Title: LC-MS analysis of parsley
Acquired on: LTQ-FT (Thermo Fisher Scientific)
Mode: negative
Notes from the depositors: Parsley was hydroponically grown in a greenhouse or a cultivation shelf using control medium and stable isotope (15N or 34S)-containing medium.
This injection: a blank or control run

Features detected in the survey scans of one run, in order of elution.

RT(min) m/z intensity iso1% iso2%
92.12 849.9793 1.2e3 - -
92.17 441.9989 1.1e3 - -
92.17 409.2587 9.6e2 - -
92.22 690.6194 1.8e3 - -
92.22 591.5722 8.3e2 - -
92.27 786.4452 2.9e3 - -
92.27 581.5737 2.8e3 - -
92.27 1078.7675 2.4e3 - -
92.27 526.1874 2.4e3 - -
92.27 1088.7966 2.3e3 - -
92.27 794.4771 1.8e3 - -
92.27 552.4960 1.5e3 - -
92.27 1080.7679 1.3e3 - -
92.27 1004.5220 1.1e3 - -
92.32 480.4328 2.1e3 - -
92.38 408.2691 1.5e3 - -
92.43 649.9924 2.5e3 - -
92.43 613.8839 1.9e3 - -
92.43 736.6543 1.8e3 - -
92.43 442.0049 1.3e3 - -
92.43 849.9855 1.2e3 - -
92.43 502.2708 1.0e3 - -
92.43 409.2633 1.0e3 - -
92.58 480.4447 2.0e3 - -
92.58 355.2857 1.3e3 - -
92.63 441.9927 8.5e2 - -
92.68 650.0034 2.8e3 - -
92.68 1104.9888 1.8e3 - -
92.68 477.3262 1.2e3 - -
92.73 850.0041 1.3e3 - -
92.78 690.6335 1.7e3 - -
92.83 1354.0148 1.0e3 - -
92.83 1129.4198 8.4e2 - -
92.88 526.2034 3.2e3 - -
92.88 1078.7675 3.1e3 - -
92.88 650.0132 2.9e3 - -
92.88 613.9034 2.3e3 - -
92.88 480.4467 2.1e3 - -
92.88 736.6790 2.1e3 - -
92.88 1080.7654 2.0e3 - -
92.88 442.0120 1.3e3 - -
92.88 1090.8000 1.1e3 - -
92.88 1227.7684 1.1e3 - -
92.88 793.5132 1.0e3 - -
92.88 789.2937 9.7e2 - -
92.88 425.0121 8.4e2 - -
92.92 1004.5603 1.2e3 - -
92.92 520.3413 1.1e3 - -
92.97 581.6016 2.7e3 - -
92.97 795.9533 8.9e2 - -
93.02 613.8922 2.0e3 - -
93.07 327.1638 1.0e3 - -
93.13 1381.2467 2.2e3 - -
93.13 524.1935 1.8e3 - -
93.13 442.0188 1.5e3 - -
93.13 789.3078 1.2e3 - -
93.13 542.2044 1.2e3 - -
93.13 570.1990 1.1e3 - -
93.13 920.8531 1.0e3 - -
93.22 526.2111 3.1e3 - -
93.22 480.4575 2.4e3 - -
93.22 690.6438 2.1e3 - -
93.22 552.5255 1.6e3 - -
93.22 485.2831 1.4e3 - -
93.22 1348.9357 1.4e3 - -
93.22 408.2688 1.2e3 - -
93.27 581.6192 2.4e3 - -
93.27 480.4715 1.5e3 - -
93.27 389.2552 1.2e3 - -
93.32 706.4533 1.0e3 - -
93.37 408.2689 1.8e3 - -
93.37 508.1987 8.3e2 - -
93.37 1112.5989 8.0e2 - -
93.42 427.3432 9.0e2 - -
93.42 299.2596 8.7e2 - -
93.47 409.2809 1.1e3 - -
93.47 507.2735 8.5e2 - -
93.52 1078.7668 2.8e3 - -
93.52 526.2318 2.0e3 - -
93.52 553.3753 8.4e2 - -
93.52 409.2955 8.3e2 - -
93.52 613.3962 8.2e2 - -
93.52 409.2963 8.1e2 - -
93.57 581.6367 8.3e2 - -
93.62 581.6070 2.9e3 - -
93.62 526.2152 2.6e3 - -
93.62 311.2232 9.0e2 - -
93.62 251.0717 8.1e2 - -
93.67 285.0291 1.1e3 - -
93.67 475.2704 8.8e2 - -
93.72 455.3382 8.9e2 - -
93.77 442.0233 1.2e3 - -
93.82 526.2057 3.1e3 - -
93.82 794.4777 2.8e3 - -
93.82 552.5147 1.6e3 - -
93.87 526.1867 2.3e3 - -
93.87 581.5718 2.1e3 - -
93.87 613.8795 1.5e3 - -
93.87 505.2657 9.2e2 - -
93.87 442.0013 9.0e2 - -
